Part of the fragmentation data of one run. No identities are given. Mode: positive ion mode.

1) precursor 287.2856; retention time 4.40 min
strong (>30%): 226.216 227.220
medium (5-30%): 113.059 95.082 285.279 109.101 243.066 277.105 267.181 107.088 217.195 157.113 174.162 246.091 267.077 136.116 149.138 155.112 199.168 247.131 132.096 240.235 241.237 251.199 265.111 283.261 235.086 247.244

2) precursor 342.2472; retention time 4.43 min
strong (>30%): 105.034 153.020 163.075 313.075 228.121 257.079 249.182
medium (5-30%): 327.222 121.106 305.172 164.082 170.160 175.108 283.047 299.189 123.076 149.058 182.113 199.025 284.064 310.884 135.046 197.114 214.057 304.190 181.009 269.186 273.181

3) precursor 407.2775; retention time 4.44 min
strong (>30%): 139.049 121.039
medium (5-30%): 405.232 91.003 141.068 96.067 247.084 121.101 369.207 122.044 179.074 203.058 219.139 317.201 389.247 125.099 167.067 232.144 324.246 339.238 363.221 387.262 240.165

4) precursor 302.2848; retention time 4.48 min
strong (>30%): 266.247
medium (5-30%): 236.236 264.234 284.258 267.250 248.236 183.173 109.101 285.262 129.049 221.104 246.222 256.978 95.086 237.250 240.238 247.106 159.121 200.199 107.073 111.110 151.079 224.231 237.184 254.254 139.040 209.115 231.176

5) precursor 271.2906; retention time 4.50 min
strong (>30%): 240.231
medium (5-30%): 254.248 241.235 183.177 229.216 175.076 177.036
weak (<5%): 207.978 211.203 175.144 110.067 128.950 123.083 141.099 171.142 233.139 255.190 158.960 252.232 160.118 223.229 234.230 255.246 269.209 117.999 177.097 242.229 247.220

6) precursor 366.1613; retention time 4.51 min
strong (>30%): 348.244 305.167 183.111 190.976 140.936 349.275 147.110 203.186 265.202 212.133 152.063 303.216 216.139 168.138 202.014 310.197 360.050

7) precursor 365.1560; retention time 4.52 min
strong (>30%): 348.256 363.214 125.098 193.122 287.234 233.230 222.122 275.882 327.247 225.110 363.251
medium (5-30%): 349.258

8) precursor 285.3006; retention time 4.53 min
strong (>30%): 240.235
medium (5-30%): 241.232 117.089 243.234 247.253 265.257 97.101 182.160 226.119 231.212 107.084 125.127 159.116 103.071 163.169 171.059 283.158 141.955 191.180 216.203 245.072 125.092 149.092 155.109 269.170

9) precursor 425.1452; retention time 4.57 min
strong (>30%): 240.230 366.279 423.286
medium (5-30%): 365.134 238.156 298.018 418.202 393.236 123.116 143.089 227.122 281.181 410.090 155.086 165.087 231.179 377.180 405.213 181.077 240.105 353.258 101.066 113.059 119.017 125.060 241.239 268.062 305.745

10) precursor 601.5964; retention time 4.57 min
strong (>30%): 301.284 240.232
medium (5-30%): 302.289 267.158 241.231 365.137 523.708 133.086 588.358 131.081 331.146 153.124 199.122 309.207 323.149 367.295 249.160 242.246 155.096 177.116 185.056 261.103 262.116 361.201 402.213 437.163 459.272 470.094

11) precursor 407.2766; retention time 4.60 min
strong (>30%): 139.049 241.070 405.228 193.098
medium (5-30%): 209.103 240.230 94.038 95.064 267.177 163.109 261.225 389.238 121.041 313.201 390.795 113.068 211.020 255.066 295.101 347.204 375.213 111.081 131.088 183.027 195.125 390.230 405.163

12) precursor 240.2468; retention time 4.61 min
strong (>30%): 163.077 142.059 95.086 149.099 207.144 203.109 205.212 177.113 197.108 105.030

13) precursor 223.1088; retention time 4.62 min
strong (>30%): 149.024
medium (5-30%): 177.052 150.028 177.955 200.128 207.139 163.083 151.030 163.108 105.071 158.970 174.987 205.123 223.113 116.931 121.026 157.964 195.121 217.052 179.064

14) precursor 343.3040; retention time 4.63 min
strong (>30%): 240.232 163.075
medium (5-30%): 241.235 105.033 164.075 291.189 249.132 109.099 326.122 141.054 175.097 242.251 225.149 235.195 310.239 321.856 326.251 199.162 215.196 245.103 289.178 326.212
weak (<5%): 303.155

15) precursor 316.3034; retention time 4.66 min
strong (>30%): 280.263 250.253
medium (5-30%): 149.060 281.266 150.063 298.271 248.236 109.099 299.281 123.114 282.282 99.044 186.907 214.216 252.283 218.099 251.250 268.264 106.064 314.170 95.082 134.096 179.939 263.242 266.177 273.023 126.065 129.054

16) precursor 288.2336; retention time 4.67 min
strong (>30%): 254.244 226.263 103.073 209.192 249.150 124.998 155.106 235.207 261.061 270.206 176.970 240.228 286.287 132.089 210.128 237.092 241.228 286.153 106.083 109.111 183.170 218.195 269.258 106.050 231.135

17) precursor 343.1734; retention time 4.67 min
strong (>30%): 240.230 163.076 153.018 105.032 328.093 284.068
medium (5-30%): 313.070 256.072 297.078 226.056 159.045 226.211 311.057 281.086 241.235 309.081 199.019 299.090 154.023 285.075 125.029 290.118 326.075 134.036 191.144 210.082 159.113 164.079

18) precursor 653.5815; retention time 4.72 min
strong (>30%): 338.267
medium (5-30%): 337.105 339.267 316.285 317.287 338.106
weak (<5%): 267.156 298.273 365.138 339.175 280.267 311.704 409.165 124.082 326.714 475.250 135.000 193.125 221.130 619.878 651.384

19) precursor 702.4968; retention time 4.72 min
strong (>30%): 316.284
medium (5-30%): 280.263 298.278 317.288 281.265 260.234 278.252 250.257
weak (<5%): 616.399 388.305 387.174 123.116 134.036 384.201 245.804 687.393 147.120 155.084 181.114 210.122 338.264 177.086 214.218 243.174 252.260 381.183 399.235 422.245

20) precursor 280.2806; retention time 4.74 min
strong (>30%): 250.254 99.084 108.080 119.086 228.911 95.095 100.074 165.133 248.237 149.019 195.909 278.178 94.065 260.098 154.866 195.064 212.950 247.129 261.077

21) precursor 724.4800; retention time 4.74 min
strong (>30%): 409.159 410.164
medium (5-30%): 335.221 337.097 120.093 107.082 247.134 259.121 290.139 487.801 692.610 261.103 481.568 679.011 370.158 373.190 550.042 108.084 117.098 197.063 275.034 111.045 134.107 267.125 335.294 395.229 411.168 427.165

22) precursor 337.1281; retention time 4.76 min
strong (>30%): 335.129 96.046 335.219 211.094 298.189 321.172 141.125 125.023 333.066 273.226 287.068 297.095 131.085 274.256 317.200 303.228 335.174

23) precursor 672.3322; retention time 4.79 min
strong (>30%): 669.277 587.938 328.874 479.259 513.989 227.053 108.082 178.109 190.120 209.083 275.188 272.261 355.252 497.811 634.071 366.214 639.377 669.345 174.099 186.133 411.189 188.992 249.088 333.208 344.933 561.723 283.034 315.115

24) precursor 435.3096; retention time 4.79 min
strong (>30%): 139.051 121.038 433.148 433.259 400.261 203.081 249.119 279.230 370.086 237.194 240.040 416.268 225.152 228.133 299.052 217.081 245.106 296.153 317.073 355.143 412.953 181.013 207.101 227.032 433.218 417.268
medium (5-30%): 353.222 365.132

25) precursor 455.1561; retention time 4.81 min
strong (>30%): 440.108
medium (5-30%): 453.240 182.076 237.142 241.148 228.139 233.084 320.897 311.241 334.272 412.751 125.060 157.071 439.265 452.300 395.185 428.084 435.339 261.112 425.085

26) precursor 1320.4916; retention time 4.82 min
strong (>30%): 455.131 887.273 888.278 456.134
medium (5-30%): 440.108 425.086 889.282 457.137
weak (<5%): 890.281 426.083

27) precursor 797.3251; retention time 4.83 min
strong (>30%): 365.135 455.131
medium (5-30%): 366.139 456.129 425.083 382.072 229.811 628.083 702.098 223.148 403.222 604.047 347.208 247.137 682.206 440.097 505.153 797.334 109.068 368.142 632.085 714.202
weak (<5%): 367.209

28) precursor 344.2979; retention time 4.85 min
strong (>30%): 163.074 285.207 325.275
medium (5-30%): 233.190 174.114 103.053 211.059 115.083 242.059 281.050 105.033 129.067 141.094 145.022 241.246 303.025 305.167 328.204 286.202

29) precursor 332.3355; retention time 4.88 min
strong (>30%): 149.059 316.285 150.063
medium (5-30%): 98.985 105.033 270.285 245.066 219.113 255.203 330.191 102.090 125.136 242.270 269.241 289.201 297.207 119.084 248.893 147.120 149.989 271.284 273.180 298.268 130.047 330.240 315.191

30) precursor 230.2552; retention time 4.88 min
strong (>30%): 228.266 212.238
medium (5-30%): 151.067 199.058 131.060 96.961 160.992 128.954 179.079

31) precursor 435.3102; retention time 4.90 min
strong (>30%): 121.039 417.283 336.303 329.170 138.927 155.138 285.145 433.149 211.213 194.870 205.995 233.230 433.276 139.051 143.070 183.140 219.145 310.162 345.062 386.386 252.242 283.020 326.876 415.247 418.287 433.430

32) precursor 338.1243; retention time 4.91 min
strong (>30%): 159.080 277.174 319.195 147.120 207.067 209.071 267.265 231.085 261.922 273.095 335.214 121.045
medium (5-30%): 336.227

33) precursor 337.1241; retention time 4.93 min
strong (>30%): 335.220 140.054 277.095 163.070 335.058 221.107 263.060 306.921 318.246 114.087 247.165 254.111 335.127 335.188 177.126

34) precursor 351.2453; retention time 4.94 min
strong (>30%): 169.058 317.179 292.219 105.036 217.099 279.028 331.226 257.192 334.207 295.302 335.189 327.153 107.069 349.203 294.155

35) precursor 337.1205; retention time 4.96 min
strong (>30%): 157.118 335.294 292.262 177.089 297.122 113.131 319.201 335.223 335.179 280.256

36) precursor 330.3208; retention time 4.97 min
strong (>30%): 294.280 149.059
medium (5-30%): 295.282 105.034 264.269 276.267 130.047 312.289 150.060 211.208 155.111 296.282 262.248 106.039 183.103 184.183 178.983 123.070 151.099 205.012 259.211 300.149 102.052 132.080 133.066 136.079 283.087 313.292

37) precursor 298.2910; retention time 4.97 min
strong (>30%): 280.263 281.264 257.248
medium (5-30%): 275.255 250.251 131.048 239.159 251.255 166.124 103.078 117.094 135.114 296.162 93.070 258.249 123.116 161.005 164.077 175.108 279.702 105.036 107.047 107.086 216.209 237.148 239.239 246.228 279.054

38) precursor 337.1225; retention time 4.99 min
strong (>30%): 335.220 296.177 123.081 121.042 127.121 233.151 271.884 109.103 164.156 269.157 262.931 335.110
medium (5-30%): 335.182

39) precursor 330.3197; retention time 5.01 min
strong (>30%): 294.279 149.059
medium (5-30%): 265.273 312.289 295.283 277.220 264.267 105.035 95.085 328.257 147.115 328.199 293.215 280.171 119.086 137.096 282.248 111.078 135.127 196.129 280.128 296.225 121.090 125.018 165.133 240.136 295.193 314.081

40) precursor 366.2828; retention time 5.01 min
strong (>30%): 348.254
medium (5-30%): 349.259 212.128 227.185 113.059 243.101 124.071 243.214 111.068 189.115 224.129 259.150 353.130 133.087 156.096 267.008 341.236 170.078

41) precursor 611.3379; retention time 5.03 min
strong (>30%): 337.105 317.141 609.330 139.049 93.068 488.051 577.361 141.091 465.063 483.280 556.294 325.203 431.243 149.094 203.957 429.095 477.267 550.368 227.125 251.119 516.923 593.372 139.077 155.104 157.103 235.873 437.820 453.229

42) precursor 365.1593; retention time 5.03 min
strong (>30%): 348.252 329.242 210.115 243.107 111.043 124.113 197.124 328.207 223.041 349.196 359.254 330.285
medium (5-30%): 173.129 249.147 263.072 304.696 363.279 203.183 237.966 251.087 283.044 349.252 363.325

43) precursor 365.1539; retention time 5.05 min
strong (>30%): 348.255 349.252 243.093 268.094
medium (5-30%): 212.124 203.107 288.154 317.215 125.987 209.123 231.061 275.010 341.875 363.224 139.110 205.078 210.111 297.190 335.127 224.132 233.187 347.189

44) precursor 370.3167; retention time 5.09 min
strong (>30%): 254.247
medium (5-30%): 311.231 163.110 327.309 107.088 100.073 306.082 333.051 355.250 305.130 328.056 351.208 355.297
weak (<5%): 141.070 151.975 159.081 206.052 211.022 237.175

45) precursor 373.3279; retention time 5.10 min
strong (>30%): 254.248
medium (5-30%): 255.252 159.078 355.259 256.128 371.298
weak (<5%): 290.125 220.026 254.143 257.249 313.180 337.240 366.214 271.055 327.286 327.311 329.177 339.149 155.111 240.235 357.245 113.070 146.079 356.206 256.254 311.267

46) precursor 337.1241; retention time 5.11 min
strong (>30%): 335.213 99.054 282.689 298.148 318.221 258.143 297.160 247.105 117.068 307.151 311.052 215.063 270.957 335.123
medium (5-30%): 335.174

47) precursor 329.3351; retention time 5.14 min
strong (>30%): 268.263
medium (5-30%): 269.267 149.059

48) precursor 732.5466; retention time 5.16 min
strong (>30%): 318.300
medium (5-30%): 319.304 316.320 282.280 300.290 393.306
weak (<5%): 317.324 320.310 270.281 438.194 437.196 252.271 301.281 254.282 304.286

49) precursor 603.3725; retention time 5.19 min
strong (>30%): 415.231 227.129 567.314 397.223 585.325
medium (5-30%): 416.233 125.096 568.318 586.331 398.227 549.306 245.137 228.134 587.333 171.102 569.323 417.239 153.092
weak (<5%): 365.130 189.108 379.213 418.263 437.213 601.350 601.389 399.230 97.101 323.191

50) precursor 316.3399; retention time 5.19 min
strong (>30%): 149.058 106.050 105.033 137.133
medium (5-30%): 296.232 264.212 280.228 183.030 97.103 106.088 111.116 205.080 269.267 130.049 145.099 282.282 300.285 314.318

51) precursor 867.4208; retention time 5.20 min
strong (>30%): 453.166 454.170
medium (5-30%): 455.159 177.053 456.178 534.077 454.338 438.209 453.655 107.086 217.098 219.089 488.895 634.196 710.387 206.118 240.105 339.226 376.118 641.288 233.081 235.110 251.163 265.098 268.072 453.322 845.416 863.459

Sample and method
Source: Homo sapiens
MS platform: maXis
Study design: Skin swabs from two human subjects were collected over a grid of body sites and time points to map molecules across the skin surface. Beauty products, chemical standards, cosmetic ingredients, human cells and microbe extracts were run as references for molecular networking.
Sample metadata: material: skin swab
Title: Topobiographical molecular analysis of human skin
